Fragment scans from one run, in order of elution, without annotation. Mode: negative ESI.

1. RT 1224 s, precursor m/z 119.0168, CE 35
         m/e          int
     59.0135         9999

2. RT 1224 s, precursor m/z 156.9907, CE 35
         m/e          int
     59.0135         9999

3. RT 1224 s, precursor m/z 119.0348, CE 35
         m/e          int
     59.0135         9999

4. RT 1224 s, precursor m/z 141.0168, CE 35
         m/e          int
     59.0135         9999

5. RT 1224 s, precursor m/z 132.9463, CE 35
         m/e          int
     52.7457         1678
     59.0135         9999
     60.3460         1660
     70.4191         1719
     90.3330         1582
     93.9232         1666
    111.3945         1855
    116.4953         1737

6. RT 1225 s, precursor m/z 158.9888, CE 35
         m/e          int
     59.0135         9999
     60.9928          607
     61.0176          357

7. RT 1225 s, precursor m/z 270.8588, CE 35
         m/e          int
     56.0673         7812
     67.0364         8114
    132.9459         9999
    157.1617         8466
    171.1280         8568
    220.7465         7919

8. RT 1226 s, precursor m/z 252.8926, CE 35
         m/e          int
     59.0134         9999
    149.9799         3806
    149.9984         3466
    156.1239         2940

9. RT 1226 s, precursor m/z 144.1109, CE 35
         m/e          int
     60.0168         4123
     61.9880         5712
     98.8603         3610
    133.1393         3925
    144.1105         9999

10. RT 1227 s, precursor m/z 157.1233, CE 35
         m/e          int
     59.0135         9999

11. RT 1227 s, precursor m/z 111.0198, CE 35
         m/e          int
     50.2132         9189
     55.0303         8461
     62.4495         8300
     66.4412         7695
     66.7338         8036
     70.0087         9999
     81.4623         8739
     90.8206         8969

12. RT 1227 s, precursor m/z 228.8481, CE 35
         m/e          int
     59.0134         9999
    113.1243         4362
    144.8641         5180
    196.0712         4870

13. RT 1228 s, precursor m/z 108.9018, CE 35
         m/e          int
     68.6797         9638
     85.3628         8402
     94.6886         9232
    102.8371         9135
    106.4569         9999

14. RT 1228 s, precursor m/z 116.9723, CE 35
         m/e          int
     55.9241         2766
     59.0133         9999
     68.9410         2737
     73.0290         3142
     99.1070         2754
     99.9253         8300

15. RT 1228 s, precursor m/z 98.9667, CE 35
         m/e          int
     59.0134         1755
     60.9928         9999
     76.1849         1677

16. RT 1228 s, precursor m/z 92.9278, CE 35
         m/e          int
     55.6255         4653
     57.7335         4890
     58.7573         4250
     59.0134         9999
     65.0140         8144
     65.9981         6410
     73.6657         4340
     74.8292         4633
     78.8302         5185
     88.1755         4343

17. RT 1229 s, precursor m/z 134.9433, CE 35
         m/e          int
     59.0135         5624
     79.0222         2360
     90.9353         5129
     99.9251         9999
    112.0867         2632

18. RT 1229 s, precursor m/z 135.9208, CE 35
         m/e          int
     53.3491         2759
     55.5947         1905
     61.1473         1832
     61.9880         9999
     63.2226         1907
     66.1122         1940
     86.2293         2030
     86.9242         2026
    102.1690         2068
    118.8399         2095

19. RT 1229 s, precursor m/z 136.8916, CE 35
         m/e          int
     58.0009         2416
     58.0031         2190
     58.8951         2588
     70.0123         2322
     71.9611         2438
     93.0103         2756
    136.8909         9999

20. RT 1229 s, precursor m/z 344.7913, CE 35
         m/e          int
     75.0722         2990
     90.0751         2685
     92.9272         3296
    108.9014         9999
    149.9886         3725
    150.0073         3684
    284.2668         3918

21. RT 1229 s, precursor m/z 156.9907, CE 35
         m/e          int
     59.0135         9999

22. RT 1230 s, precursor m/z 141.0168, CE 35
         m/e          int
     59.0135         9999

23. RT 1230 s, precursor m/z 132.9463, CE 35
         m/e          int
     54.7237         2230
     59.0136         9999
     60.3406         2384
     65.7352         2644
    101.4758         2106
    103.6715         1946
    119.8176         1979

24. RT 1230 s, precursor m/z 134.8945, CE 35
         m/e          int
     59.0134         3515
     60.9927         1706
     99.9252         5253
    107.0495         1534
    130.0666         1335
    134.8941         9999

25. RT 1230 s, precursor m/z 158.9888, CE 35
         m/e          int
     59.0135         9999
     60.9928          637
     61.0176          358

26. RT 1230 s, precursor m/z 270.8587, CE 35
         m/e          int
     59.0134         9999
    170.0278         6078
    192.7729         6103
    234.9666         5908

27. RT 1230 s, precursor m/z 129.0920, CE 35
         m/e          int
     51.1304         9999
     51.1952         8354
     99.2697         9301
    101.1913         8261
    102.4322         9999
    109.4257         8036
    123.7624         8852

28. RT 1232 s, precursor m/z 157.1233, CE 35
         m/e          int
     59.0135         9999

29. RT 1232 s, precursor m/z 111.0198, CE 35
         m/e          int
     51.1426         9032
     51.4857         9784
     53.6224         8007
     53.8033         8896
     54.7655         9052
     66.2383         9408
     68.2840         8041
     69.4923         9579
     86.6144         8373
     95.9824         9999

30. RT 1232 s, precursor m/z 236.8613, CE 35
         m/e          int
     59.0134         6728
     72.9693         9999
    120.9857         5234
    227.1416         4780

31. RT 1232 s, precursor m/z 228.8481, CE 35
         m/e          int
     54.7204         5966
     59.0134         9999
     61.1765         6762
     61.5620         6039
     66.6721         5942
     88.7314         6249
    120.2883         6450
    122.3312         6288
    125.7090         5815
    207.2805         6308

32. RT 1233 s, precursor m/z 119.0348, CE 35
         m/e          int
     59.0135         9999

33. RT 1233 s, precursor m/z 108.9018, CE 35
         m/e          int
     60.9376         9555
     73.0295         9633
     88.0339         9955
    100.0340         9999

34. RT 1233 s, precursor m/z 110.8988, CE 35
         m/e          int
     62.0572         8778
     71.3835         9999
     73.4996         8227
     85.1200         8813
     93.1471         8925
    104.0492         9340

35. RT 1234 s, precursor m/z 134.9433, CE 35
         m/e          int
     59.0133         5909
     60.9925         2484
     87.9887         2350
     90.9353         3505
     99.9253         9999

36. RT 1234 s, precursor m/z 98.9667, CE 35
         m/e          int
     55.0012         2035
     59.0134         3193
     60.9927         9999
     66.4868         1922

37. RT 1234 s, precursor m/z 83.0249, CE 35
         m/e          int
     57.9568         6664
     59.5709         6357
     60.1157         6259
     66.1683         8319
     66.1794         7670
     83.0246         9999

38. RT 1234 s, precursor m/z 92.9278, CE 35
         m/e          int
     51.2470         5805
     52.7611         3999
     54.2119         4365
     58.0083         4248
     59.0134         9999
     60.5465         5068
     64.7452         4155
     65.0141         9628
     75.4150         4462
     77.4990         3991

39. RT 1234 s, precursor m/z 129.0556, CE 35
         m/e          int
     52.0776         9921
     52.9554         9726
     85.8465         9999
    109.7637         9027
    126.2219         9242

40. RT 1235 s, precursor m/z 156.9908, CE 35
         m/e          int
     59.0135         9999

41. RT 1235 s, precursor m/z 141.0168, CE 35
         m/e          int
     59.0135         9999

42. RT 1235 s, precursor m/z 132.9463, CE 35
         m/e          int
     50.2092         1340
     59.0135         9999
     63.6394         1701
     67.1281         1361
     76.5431         1610
     84.1116         1382
     86.5323         1440
     93.4969         1379
     97.9706         1422
    121.5957         1516

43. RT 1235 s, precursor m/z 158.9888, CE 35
         m/e          int
     59.0135         9999
     60.9928          701
     61.0176          414

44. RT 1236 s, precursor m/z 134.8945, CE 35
         m/e          int
     59.0134         3952
     62.0372         1315
     73.0034         1127
     89.0223         1177
     90.9353         1368
     99.9253         4121
    100.9754         1324
    104.9535         1362
    111.8656         1456
    134.8941         9999

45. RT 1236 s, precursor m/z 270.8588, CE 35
         m/e          int
     59.0134         7651
     84.0461         6498
    132.9459         9999
    159.9109         7665
    206.9920         7948
    220.9931         7133

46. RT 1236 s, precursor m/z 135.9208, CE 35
         m/e          int
     56.0833         1704
     61.9881         9999
     91.9723         1494
    128.0903         1645
    128.1236         1495

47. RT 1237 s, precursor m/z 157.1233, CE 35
         m/e          int
     59.0135         9999

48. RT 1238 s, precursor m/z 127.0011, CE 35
         m/e          int
     52.2531         1819
     59.0135         9999
     61.2474         1952
     87.0357         1929

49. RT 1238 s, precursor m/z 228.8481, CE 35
         m/e          int
     51.0169         3064
     53.0189         2785
     55.9516         3747
     55.9718         2639
     59.0133         9999
     92.9274         3059
    105.9338         3178
    160.8411         3391
    175.1712         2905
    198.7924         3313

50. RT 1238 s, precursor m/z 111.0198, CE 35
         m/e          int
     50.8403         9789
     51.2146         9999
     55.2139         9110
     72.0141         9862
     73.3682         8402
     74.6379         9257

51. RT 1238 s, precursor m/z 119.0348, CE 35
         m/e          int
     59.0135         9999

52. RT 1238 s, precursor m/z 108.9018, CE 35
         m/e          int
     50.7332         9339
     52.7836         9324
     59.8622         9551
     61.8865         8388
     70.4908         8312
     79.4756         9999
    102.7347         9636
    105.5776         8317

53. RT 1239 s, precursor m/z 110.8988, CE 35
         m/e          int
     50.6999         8188
     51.1269         8495
     52.7399         9804
     53.2164         8568
     57.7393         9062
     59.7813         9394
     64.4203         8481
     80.2702         9457
     94.9750         7963
    102.9544         9999

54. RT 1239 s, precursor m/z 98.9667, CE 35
         m/e          int
     51.2897         1704
     51.5160         1964
     52.1021         1754
     52.7517         1782
     54.3687         1747
     56.8587         1815
     57.2345         1902
     60.9928         9999
     62.2992         1992

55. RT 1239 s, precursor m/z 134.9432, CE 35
         m/e          int
     59.0133         8933
     60.9927         4517
     69.0096         3341
     99.9252         9999

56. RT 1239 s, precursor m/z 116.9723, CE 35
         m/e          int
     52.9075         2536
     59.0134         9999
     99.9252         5483

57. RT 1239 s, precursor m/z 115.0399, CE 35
         m/e          int
     50.9892         7524
     58.0530         9999
    100.9926         8114

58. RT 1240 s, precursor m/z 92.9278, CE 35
         m/e          int
     58.8980         3503
     59.0133         9999
     61.0590         3408
     65.0140         6337
     65.9980         5141

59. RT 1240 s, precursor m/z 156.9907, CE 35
         m/e          int
     59.0135         9999

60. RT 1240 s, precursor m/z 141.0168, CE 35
         m/e          int
     59.0135         9999
     78.9184          212

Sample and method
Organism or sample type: Vibrio cholerae
Mass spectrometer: Thermo Fusion Orbitrap
Strain: N16961 background
Material: bacterial cells
Genotype: wild type
Method: hilic neg
Sample: sample source: Bacterial origin
Study: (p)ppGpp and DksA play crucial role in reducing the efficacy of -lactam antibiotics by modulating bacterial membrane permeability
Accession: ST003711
